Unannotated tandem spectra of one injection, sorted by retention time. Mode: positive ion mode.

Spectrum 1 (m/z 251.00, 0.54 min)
[98.9843,0.78] / [151.1484,0.02] / [174.9922,1.00] / [190.8474,0.02] / [199.2343,0.03] / [204.2469,0.04] / [216.8423,0.02] / [218.2660,0.02]

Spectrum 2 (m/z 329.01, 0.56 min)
[98.9843,0.13] / [174.9922,0.32] / [176.9892,0.16] / [251.0001,0.53] / [252.0037,0.09] / [252.9971,1.00] / [273.8181,0.09]

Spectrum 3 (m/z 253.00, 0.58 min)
[61.0119,0.02] / [83.0769,0.02] / [84.1147,0.03] / [98.9843,1.00] / [103.8588,0.03] / [131.1376,0.03] / [144.8530,0.03] / [171.0149,0.02] / [174.9922,0.55] / [175.9960,0.04]
[176.9891,0.57] / [189.9647,0.03] / [199.2309,0.04] / [202.0422,0.03] / [236.8875,0.03]

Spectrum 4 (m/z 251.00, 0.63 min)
[98.9843,0.76] / [152.0204,0.02] / [174.9922,1.00] / [199.2341,0.03] / [204.2471,0.04]

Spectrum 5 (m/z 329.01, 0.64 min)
[98.9843,0.13] / [174.9921,0.34] / [176.9891,0.16] / [251.0000,0.57] / [252.0032,0.09] / [252.9970,1.00] / [273.8181,0.09]

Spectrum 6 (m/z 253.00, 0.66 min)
[69.0954,0.03] / [74.9803,0.03] / [79.0939,0.03] / [98.9843,1.00] / [126.0968,0.04] / [150.1339,0.03] / [154.2013,0.04] / [161.8331,0.05] / [174.9922,0.67] / [175.9951,0.05]
[176.9892,0.72] / [199.2363,0.05] / [204.2513,0.05] / [216.8986,0.04] / [235.8624,0.04] / [238.2121,0.04]

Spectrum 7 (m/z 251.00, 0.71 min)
[63.9704,0.02] / [94.1156,0.02] / [98.9843,0.79] / [174.9921,1.00] / [177.7858,0.02] / [193.0008,0.02] / [199.2233,0.03] / [218.1737,0.02]

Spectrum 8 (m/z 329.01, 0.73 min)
[98.9843,0.14] / [174.9921,0.36] / [176.9890,0.17] / [251.0000,0.51] / [252.0032,0.07] / [252.9969,1.00] / [273.8182,0.08]

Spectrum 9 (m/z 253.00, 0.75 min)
[57.9743,0.03] / [71.0208,0.03] / [75.0290,0.03] / [96.0676,0.03] / [98.9843,1.00] / [101.8653,0.03] / [108.9681,0.03] / [118.0833,0.03] / [121.1533,0.03] / [148.9847,0.04]
[174.9922,0.65] / [176.0162,0.03] / [176.9890,0.61] / [199.2205,0.06] / [200.8217,0.04] / [204.2516,0.05] / [236.1734,0.03] / [250.8924,0.03]

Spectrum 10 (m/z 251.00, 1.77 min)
[98.9843,0.77] / [105.0255,0.02] / [114.1426,0.02] / [174.9922,1.00] / [185.1940,0.02] / [204.2447,0.03] / [207.1594,0.02] / [225.1784,0.02]

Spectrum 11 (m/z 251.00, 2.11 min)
[98.9843,0.78] / [149.9830,0.02] / [151.8067,0.02] / [174.9921,1.00] / [182.8372,0.02] / [193.0019,0.04] / [199.2296,0.04] / [204.2427,0.03] / [210.1510,0.02] / [217.0932,0.02]

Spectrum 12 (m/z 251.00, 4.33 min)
[73.9100,0.02] / [98.9843,0.75] / [174.9921,1.00] / [193.0028,0.03] / [199.2104,0.03] / [204.2511,0.04]

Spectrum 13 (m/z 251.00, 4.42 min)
[67.9421,0.02] / [75.8900,0.02] / [98.9843,0.74] / [111.1288,0.02] / [131.0932,0.02] / [174.9922,1.00] / [199.2193,0.03] / [204.2480,0.03]

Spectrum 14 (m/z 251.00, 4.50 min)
[87.9197,0.02] / [98.9843,0.75] / [118.8669,0.02] / [142.8120,0.02] / [174.9922,1.00] / [193.0032,0.02] / [204.2497,0.03] / [207.8873,0.02] / [209.9240,0.03] / [211.7876,0.02]

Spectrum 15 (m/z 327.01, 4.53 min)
[89.0597,0.04] / [98.9842,0.08] / [133.0859,0.11] / [174.9920,0.32] / [177.1118,0.05] / [221.1377,0.03] / [239.1489,0.04] / [250.9998,1.00] / [273.8180,0.06] / [283.1745,0.03]

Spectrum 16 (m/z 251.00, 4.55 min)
[62.0132,0.02] / [66.9580,0.02] / [93.9116,0.02] / [98.9844,0.73] / [133.9978,0.03] / [135.1419,0.02] / [136.8918,0.02] / [173.0596,0.02] / [174.9923,1.00] / [193.0031,0.03]
[199.0082,0.03] / [199.2287,0.03] / [204.2499,0.04] / [211.7906,0.02] / [245.8065,0.02]

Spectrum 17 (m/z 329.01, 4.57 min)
[98.9843,0.14] / [174.9921,0.34] / [176.9891,0.15] / [251.0001,0.54] / [252.0032,0.08] / [252.9970,1.00] / [273.8183,0.09]

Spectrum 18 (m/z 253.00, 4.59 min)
[55.9575,0.03] / [63.0335,0.03] / [94.9655,0.03] / [98.8616,0.04] / [98.9842,1.00] / [100.0628,0.03] / [119.9763,0.03] / [131.0412,0.03] / [136.1337,0.04] / [142.9175,0.04]
[147.8198,0.04] / [174.9921,0.78] / [176.9891,0.72] / [198.7689,0.04] / [199.2181,0.06] / [200.8919,0.03] / [213.0004,0.04] / [245.2298,0.04]

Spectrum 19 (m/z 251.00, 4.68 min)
[57.0861,0.02] / [75.8726,0.02] / [76.0649,0.02] / [98.9842,0.71] / [153.9104,0.02] / [174.9921,1.00] / [178.0820,0.03] / [184.1885,0.02] / [199.2105,0.03] / [204.2467,0.02]
[236.7314,0.02] / [242.1918,0.02]

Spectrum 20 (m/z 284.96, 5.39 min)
[124.9995,0.12] / [160.9759,0.15] / [186.9914,0.25] / [222.9677,1.00] / [248.9836,0.02]

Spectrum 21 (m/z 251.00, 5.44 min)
[83.9179,0.02] / [98.9842,0.68] / [174.9920,1.00]

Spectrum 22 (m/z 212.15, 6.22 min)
[70.0656,0.13] / [86.0970,0.24] / [127.0873,0.05] / [138.1285,0.16] / [155.0823,0.03] / [155.1551,0.11] / [166.1235,0.06] / [167.1551,0.06] / [183.1498,1.00] / [194.1184,0.25]
[212.1482,0.63]

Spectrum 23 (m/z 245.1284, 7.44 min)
[70.0652,0.04] / [120.0808,0.74] / [131.0492,0.04] / [200.1069,0.04] / [217.1332,1.00] / [218.1367,0.04] / [228.1017,0.02]

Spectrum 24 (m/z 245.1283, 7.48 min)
[70.0652,0.05] / [120.0808,0.72] / [131.0492,0.04] / [200.1070,0.04] / [217.1332,1.00] / [218.1368,0.02] / [228.1017,0.02]

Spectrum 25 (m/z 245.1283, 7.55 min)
[70.0652,0.05] / [120.0808,0.74] / [121.0842,0.02] / [131.0492,0.04] / [200.1069,0.05] / [217.1332,1.00] / [218.1367,0.05] / [228.1020,0.02]

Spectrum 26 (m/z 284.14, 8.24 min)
[124.9999,0.12] / [130.0652,0.12] / [132.0808,0.04] / [160.9765,0.15] / [170.0600,0.04] / [186.9920,0.26] / [222.9684,1.00] / [248.9843,0.02] / [267.1123,0.05]

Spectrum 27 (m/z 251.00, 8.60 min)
[57.0891,0.02] / [98.9843,0.71] / [116.9946,0.03] / [124.9637,0.03] / [174.9922,1.00] / [187.8353,0.02] / [204.2419,0.03] / [208.2196,0.02] / [226.2059,0.02] / [233.2428,0.03]

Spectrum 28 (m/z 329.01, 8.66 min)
[98.9843,0.13] / [174.9922,0.31] / [176.9892,0.12] / [251.0001,0.49] / [252.0033,0.07] / [252.9971,1.00] / [273.8185,0.10]

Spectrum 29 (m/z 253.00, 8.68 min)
[58.8959,0.04] / [64.0410,0.04] / [69.0140,0.04] / [81.9239,0.04] / [96.9388,0.04] / [98.9843,1.00] / [114.1169,0.04] / [121.9911,0.04] / [140.1254,0.04] / [174.9922,0.70]
[175.9939,0.05] / [176.9893,0.67] / [177.2016,0.04] / [191.9702,0.04] / [199.2202,0.06] / [204.2378,0.07] / [230.8667,0.05] / [233.2755,0.05]

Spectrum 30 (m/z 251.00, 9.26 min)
[61.9048,0.03] / [70.8872,0.02] / [78.8921,0.02] / [98.9842,0.78] / [115.0830,0.02] / [142.8490,0.03] / [150.8336,0.02] / [166.0918,0.03] / [168.0554,0.02] / [170.8826,0.02]
[174.9921,1.00] / [179.9479,0.03] / [199.2207,0.03] / [204.2412,0.03] / [209.2251,0.03] / [214.9193,0.02] / [216.0176,0.03]

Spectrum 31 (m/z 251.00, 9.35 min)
[66.9761,0.02] / [67.0550,0.02] / [79.8826,0.02] / [98.9843,0.73] / [128.9220,0.03] / [129.1693,0.02] / [142.0812,0.02] / [155.1493,0.02] / [174.9922,1.00] / [177.1169,0.02]
[183.0657,0.02] / [185.0061,0.02] / [187.8274,0.02] / [199.2294,0.03] / [204.2406,0.05] / [211.0242,0.02] / [225.0011,0.02] / [240.7741,0.02]

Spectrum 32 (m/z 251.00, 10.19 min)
[56.9547,0.02] / [60.9813,0.02] / [92.9689,0.02] / [98.9843,0.72] / [106.0258,0.02] / [109.1238,0.03] / [136.8396,0.02] / [174.9921,1.00] / [182.8902,0.02] / [191.0208,0.02]
[199.2466,0.04] / [204.2429,0.04] / [216.0182,0.04] / [246.2338,0.02]

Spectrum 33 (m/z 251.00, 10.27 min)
[69.9925,0.02] / [98.9843,0.67] / [109.9568,0.02] / [132.9336,0.02] / [135.1117,0.02] / [174.9922,1.00] / [188.9249,0.02] / [204.2421,0.03]

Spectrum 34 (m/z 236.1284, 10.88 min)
[120.0807,0.27] / [166.0860,1.00] / [179.1065,0.11] / [190.1224,0.21] / [218.1173,0.18]

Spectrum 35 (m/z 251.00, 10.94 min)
[64.0385,0.02] / [73.9443,0.02] / [85.0195,0.03] / [98.9843,0.76] / [116.9945,0.02] / [174.9922,1.00] / [176.9398,0.02] / [199.2297,0.03] / [204.2446,0.03] / [223.9781,0.03]
[244.9442,0.02] / [246.1493,0.02]

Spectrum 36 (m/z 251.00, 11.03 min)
[56.0167,0.03] / [68.0232,0.02] / [68.9929,0.03] / [70.0768,0.03] / [74.9300,0.03] / [83.0794,0.02] / [84.0754,0.03] / [98.9843,0.84] / [105.9416,0.02] / [116.9945,0.03]
[166.0952,0.02] / [174.9922,1.00] / [192.0634,0.03] / [227.0634,0.03] / [247.8596,0.03]

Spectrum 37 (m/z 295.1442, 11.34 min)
[120.0809,0.46] / [121.0842,0.04] / [199.2287,0.04] / [204.2377,0.04] / [222.1280,0.03] / [238.1154,0.04] / [250.1219,0.04] / [252.1497,0.04] / [265.9523,0.03] / [266.0770,0.03]
[267.1489,1.00] / [268.1526,0.14] / [273.8183,0.25] / [277.1789,0.03] / [277.2191,0.03] / [277.2347,0.04] / [284.0791,0.05] / [289.3249,0.03]

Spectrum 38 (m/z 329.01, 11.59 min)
[98.9843,0.15] / [174.9921,0.32] / [176.9892,0.17] / [251.0001,0.53] / [252.0032,0.08] / [252.9970,1.00] / [273.8182,0.12] / [284.0783,0.02] / [311.2210,0.02]

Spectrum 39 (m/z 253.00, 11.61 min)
[66.0827,0.04] / [98.9843,1.00] / [100.1189,0.05] / [113.9256,0.04] / [141.9037,0.05] / [171.0143,0.04] / [171.8289,0.04] / [174.9922,0.75] / [176.9892,0.72] / [199.2288,0.07]
[204.2400,0.08] / [229.8460,0.04]

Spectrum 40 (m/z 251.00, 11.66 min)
[65.0668,0.02] / [93.0336,0.03] / [98.9843,0.73] / [174.9921,1.00] / [177.7913,0.04] / [199.2273,0.03] / [204.2398,0.04] / [227.0774,0.03]

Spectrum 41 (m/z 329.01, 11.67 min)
[98.9841,0.16] / [174.9919,0.41] / [176.9889,0.14] / [250.9998,0.56] / [252.0032,0.09] / [252.1494,0.02] / [252.9968,1.00] / [273.8179,0.12]

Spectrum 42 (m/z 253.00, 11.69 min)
[55.9696,0.04] / [73.9806,0.04] / [85.0334,0.04] / [98.9843,1.00] / [102.1033,0.04] / [106.0891,0.05] / [107.1016,0.04] / [113.1067,0.04] / [128.0495,0.05] / [170.8293,0.06]
[174.9921,0.70] / [176.9890,0.65] / [199.2355,0.05] / [204.2412,0.05] / [211.2189,0.04] / [216.1403,0.04] / [218.0242,0.06] / [223.0769,0.05]

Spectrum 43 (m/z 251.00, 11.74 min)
[58.9448,0.02] / [83.9931,0.02] / [98.9842,0.79] / [100.0818,0.02] / [108.0326,0.03] / [118.1491,0.03] / [159.0758,0.02] / [174.9920,1.00] / [177.9996,0.03] / [197.9405,0.02]
[198.2041,0.02] / [199.2319,0.04] / [204.2383,0.04] / [216.0180,0.03]

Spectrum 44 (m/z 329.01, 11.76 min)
[98.9843,0.15] / [174.9922,0.33] / [176.9892,0.16] / [251.0001,0.54] / [252.0031,0.06] / [252.9971,1.00] / [264.1047,0.02] / [273.8184,0.11]

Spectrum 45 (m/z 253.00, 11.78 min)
[64.9526,0.05] / [73.9429,0.05] / [74.9056,0.04] / [77.0413,0.04] / [98.9843,1.00] / [100.1212,0.05] / [105.0240,0.04] / [174.9921,0.65] / [176.9892,0.69] / [199.2312,0.08]
[204.2407,0.06] / [219.1357,0.05] / [223.7631,0.04] / [229.8626,0.05] / [235.8916,0.04] / [246.0936,0.05] / [246.8979,0.05]

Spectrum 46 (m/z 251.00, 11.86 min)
[62.9661,0.02] / [73.9101,0.02] / [98.9843,0.73] / [116.9949,0.03] / [118.1452,0.02] / [132.0507,0.02] / [149.0995,0.03] / [157.1541,0.03] / [174.9921,1.00] / [204.0156,0.02]
[204.2406,0.04]

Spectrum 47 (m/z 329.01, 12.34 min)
[98.9842,0.14] / [174.9920,0.34] / [176.9889,0.13] / [204.2376,0.02] / [250.9999,0.53] / [252.0033,0.07] / [252.9968,1.00] / [273.0524,0.03] / [273.8191,0.02] / [284.0774,0.02]
[293.2114,0.03] / [311.2218,0.04]

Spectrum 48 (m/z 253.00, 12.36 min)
[77.0413,0.05] / [98.9843,1.00] / [125.8372,0.04] / [139.9688,0.05] / [141.1806,0.04] / [154.9331,0.05] / [155.0882,0.05] / [174.9923,0.67] / [175.9957,0.08] / [176.9892,0.66]
[184.1506,0.04] / [192.1128,0.04] / [194.0111,0.04] / [199.2364,0.07] / [237.0823,0.06]

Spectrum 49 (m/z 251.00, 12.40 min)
[62.0289,0.03] / [65.9670,0.02] / [83.1098,0.02] / [91.0629,0.03] / [91.0937,0.03] / [93.0852,0.02] / [97.8592,0.03] / [98.9842,0.74] / [99.0872,0.02] / [111.9830,0.03]
[166.9747,0.02] / [174.9921,1.00] / [201.2190,0.03] / [204.2337,0.03] / [206.2026,0.02] / [216.0186,0.04] / [247.0952,0.03]

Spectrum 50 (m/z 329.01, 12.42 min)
[98.9842,0.15] / [174.9921,0.33] / [176.9890,0.16] / [204.2349,0.02] / [251.0000,0.59] / [252.0035,0.07] / [252.1762,0.02] / [252.9969,1.00] / [273.8180,0.12] / [284.0792,0.02]
[293.2108,0.05] / [311.2211,0.05]

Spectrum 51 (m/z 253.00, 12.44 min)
[59.9612,0.05] / [98.9844,1.00] / [109.9467,0.04] / [127.0026,0.04] / [150.0358,0.05] / [163.8935,0.04] / [169.0204,0.05] / [174.9922,0.64] / [176.9892,0.59] / [177.8660,0.04]
[187.1052,0.05] / [189.0662,0.05] / [192.1995,0.04] / [199.2463,0.05] / [204.2340,0.06] / [211.7642,0.04] / [241.8468,0.05] / [250.9693,0.05]

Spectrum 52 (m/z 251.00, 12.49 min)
[76.0342,0.02] / [98.9843,0.77] / [100.0918,0.02] / [101.1394,0.02] / [116.9945,0.03] / [122.8844,0.02] / [157.7991,0.03] / [174.9922,1.00] / [178.1982,0.03] / [192.1585,0.03]
[199.2400,0.06] / [204.2324,0.04] / [208.1974,0.02] / [225.9432,0.03] / [239.1996,0.03]

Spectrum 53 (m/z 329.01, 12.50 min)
[98.9842,0.13] / [174.9921,0.31] / [176.9892,0.16] / [250.9999,0.54] / [252.0037,0.06] / [252.9969,1.00] / [273.8180,0.10] / [293.2112,0.03] / [311.2209,0.04]

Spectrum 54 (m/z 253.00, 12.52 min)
[57.0832,0.04] / [63.0438,0.05] / [98.9842,1.00] / [139.9874,0.04] / [143.8636,0.05] / [166.1156,0.05] / [174.9921,0.71] / [175.9955,0.05] / [176.9891,0.68] / [204.2343,0.07]
[207.0110,0.05] / [214.8093,0.04]

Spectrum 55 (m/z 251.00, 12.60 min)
[75.0607,0.02] / [98.9844,0.73] / [104.8983,0.03] / [112.8893,0.02] / [113.9226,0.02] / [132.0117,0.02] / [134.9507,0.03] / [144.8710,0.02] / [174.9923,1.00] / [204.2374,0.04]
[216.8738,0.03] / [239.1019,0.03]

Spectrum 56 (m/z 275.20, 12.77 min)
[133.1018,0.06] / [145.1014,0.10] / [147.1172,0.13] / [149.0959,0.06] / [159.1167,0.17] / [163.1120,0.05] / [171.1170,0.08] / [172.9359,0.05] / [173.1324,0.15] / [183.1171,0.05]
[199.2397,0.05] / [201.1279,0.06] / [204.2396,0.07] / [229.1953,0.14] / [239.1793,0.42] / [247.1442,0.05] / [247.2053,0.14] / [257.1901,1.00]

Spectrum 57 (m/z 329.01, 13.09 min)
[98.9842,0.14] / [174.9920,0.34] / [176.9890,0.14] / [250.9999,0.51] / [252.0032,0.05] / [252.9969,1.00] / [273.8180,0.11] / [293.2093,0.03] / [311.2207,0.04]

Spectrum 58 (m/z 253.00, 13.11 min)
[62.8986,0.04] / [68.9257,0.04] / [87.0452,0.04] / [98.9843,1.00] / [113.0516,0.04] / [122.9488,0.05] / [130.1750,0.04] / [140.0122,0.05] / [162.9476,0.04] / [174.9922,0.54]
[176.9893,0.52] / [188.1942,0.04] / [196.9811,0.05] / [198.0480,0.04] / [199.2521,0.07] / [204.2349,0.09] / [218.1709,0.04] / [241.0989,0.05]

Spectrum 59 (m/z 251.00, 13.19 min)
[60.0295,0.02] / [63.9259,0.02] / [69.9395,0.02] / [76.9158,0.03] / [98.9842,0.69] / [112.1440,0.03] / [146.1435,0.02] / [174.9920,1.00] / [196.7657,0.02] / [199.2466,0.04]
[204.2340,0.04] / [243.2772,0.03] / [244.9812,0.03]

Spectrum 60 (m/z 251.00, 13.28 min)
[56.8908,0.02] / [78.0278,0.02] / [98.9843,0.76] / [99.0177,0.03] / [103.9807,0.02] / [121.9351,0.03] / [143.9966,0.03] / [149.9074,0.02] / [174.1297,0.02] / [174.9921,1.00]
[187.9364,0.03] / [199.2562,0.04] / [200.1679,0.03] / [218.8397,0.02] / [228.8671,0.02]

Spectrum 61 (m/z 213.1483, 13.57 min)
[67.0543,0.05] / [81.0699,0.16] / [85.0649,0.03] / [93.0699,0.07] / [95.0855,0.07] / [97.0648,0.05] / [99.0803,0.04] / [111.0805,0.06] / [117.0699,0.03] / [121.1011,0.03]
[125.9864,0.03] / [131.0854,0.03] / [133.1011,0.17] / [135.1168,0.27] / [149.1323,1.00] / [159.1167,0.63] / [177.1272,0.82] / [213.1482,0.75]

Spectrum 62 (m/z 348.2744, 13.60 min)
[109.1006,0.05] / [135.1160,0.03] / [149.1317,0.06] / [155.1057,0.34] / [159.1159,0.05] / [173.1160,0.37] / [177.1262,0.06] / [213.1470,1.00] / [273.8167,0.02] / [277.2142,0.15]
[295.2246,0.63] / [313.2352,0.11] / [330.2616,0.03]

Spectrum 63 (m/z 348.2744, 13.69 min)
[109.1009,0.04] / [135.1165,0.03] / [149.1320,0.05] / [155.1061,0.29] / [159.1163,0.04] / [173.1165,0.33] / [177.1267,0.06] / [213.1476,1.00] / [277.2150,0.13] / [295.2254,0.54]
[313.2359,0.09] / [330.2624,0.02]

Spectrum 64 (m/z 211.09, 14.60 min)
[86.0965,0.04] / [90.9360,0.02] / [138.1276,0.04] / [154.1701,0.02] / [155.1543,0.04] / [169.0762,1.00] / [170.0791,0.08] / [182.1172,0.03] / [183.1494,0.39] / [185.0713,0.21]
[188.9190,0.02] / [193.1228,0.04] / [193.1588,0.04] / [193.1927,0.03] / [194.0793,0.16] / [194.1176,0.07] / [204.2422,0.03] / [211.0867,0.52]

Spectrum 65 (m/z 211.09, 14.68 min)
[86.0965,0.01] / [169.0758,0.32] / [183.1491,0.04] / [185.0708,0.08] / [193.0757,0.49] / [211.0863,1.00]

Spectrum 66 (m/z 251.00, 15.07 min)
[93.0205,0.02] / [98.9843,0.72] / [117.8374,0.03] / [119.1528,0.02] / [137.9049,0.02] / [139.1407,0.03] / [173.8805,0.02] / [174.9922,1.00] / [199.2427,0.03] / [199.2537,0.04]
[204.2427,0.03] / [236.0418,0.02]

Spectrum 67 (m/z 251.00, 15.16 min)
[68.9481,0.03] / [83.9877,0.02] / [98.9843,0.73] / [106.0906,0.03] / [116.0099,0.02] / [128.8510,0.03] / [139.1089,0.02] / [174.9922,1.00] / [182.9815,0.02] / [200.1547,0.02]
[207.8796,0.03] / [211.0175,0.03] / [221.7752,0.02]

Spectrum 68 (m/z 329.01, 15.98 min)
[98.9842,0.16] / [174.9920,0.36] / [176.9889,0.18] / [204.2375,0.02] / [250.9998,0.58] / [252.0032,0.09] / [252.1613,0.02] / [252.9968,1.00] / [273.8178,0.14] / [284.0783,0.02]
[293.2091,0.02] / [311.2231,0.02]

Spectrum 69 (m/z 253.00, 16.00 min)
[70.0046,0.04] / [74.8899,0.05] / [95.8921,0.06] / [98.9842,1.00] / [99.0848,0.05] / [120.9753,0.05] / [138.0214,0.05] / [139.9566,0.06] / [146.9438,0.05] / [174.9921,0.65]
[176.9890,0.70] / [181.8150,0.05] / [196.9972,0.05] / [199.1749,0.05] / [204.2380,0.06] / [239.7433,0.05]

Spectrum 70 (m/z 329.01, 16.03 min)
[98.9842,0.12] / [174.9920,0.34] / [176.9889,0.16] / [250.9998,0.52] / [252.0032,0.06] / [252.1636,0.02] / [252.9968,1.00] / [273.8181,0.13] / [284.0778,0.02] / [293.2086,0.03]

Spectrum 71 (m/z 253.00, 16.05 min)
[98.9843,1.00] / [99.9630,0.06] / [110.0918,0.06] / [111.9168,0.06] / [118.8889,0.06] / [121.8767,0.08] / [172.1615,0.06] / [174.9923,0.72] / [175.9958,0.07] / [176.9893,0.81]
[186.2177,0.06] / [199.2365,0.09] / [200.8351,0.05] / [203.7898,0.06] / [204.2362,0.10]

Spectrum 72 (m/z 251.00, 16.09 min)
[55.9530,0.02] / [76.8919,0.03] / [86.1097,0.03] / [90.0463,0.03] / [91.0559,0.03] / [98.9843,0.82] / [102.9188,0.03] / [106.1287,0.03] / [114.0999,0.03] / [127.1624,0.03]
[165.0531,0.02] / [174.9921,1.00] / [179.0251,0.03] / [187.0036,0.03] / [193.0026,0.04] / [199.2484,0.03] / [204.2374,0.04] / [224.0528,0.03]

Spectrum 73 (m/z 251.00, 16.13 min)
[77.9437,0.03] / [98.9843,0.59] / [101.0402,0.02] / [149.9640,0.02] / [152.8932,0.04] / [174.9922,1.00] / [197.9114,0.03] / [199.2455,0.04] / [204.2358,0.04] / [245.2368,0.02]

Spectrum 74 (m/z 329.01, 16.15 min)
[98.9843,0.14] / [174.9923,0.30] / [176.9893,0.15] / [251.0002,0.50] / [252.0036,0.07] / [252.9972,1.00] / [266.2470,0.05] / [273.8183,0.11] / [284.0784,0.03] / [311.2219,0.03]

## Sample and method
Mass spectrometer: LTQ Orbitrap
Run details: medium: ISP-2 broth with sea salt; method: LTQ Orbitrap positive mode; run type: medium control
Dataset: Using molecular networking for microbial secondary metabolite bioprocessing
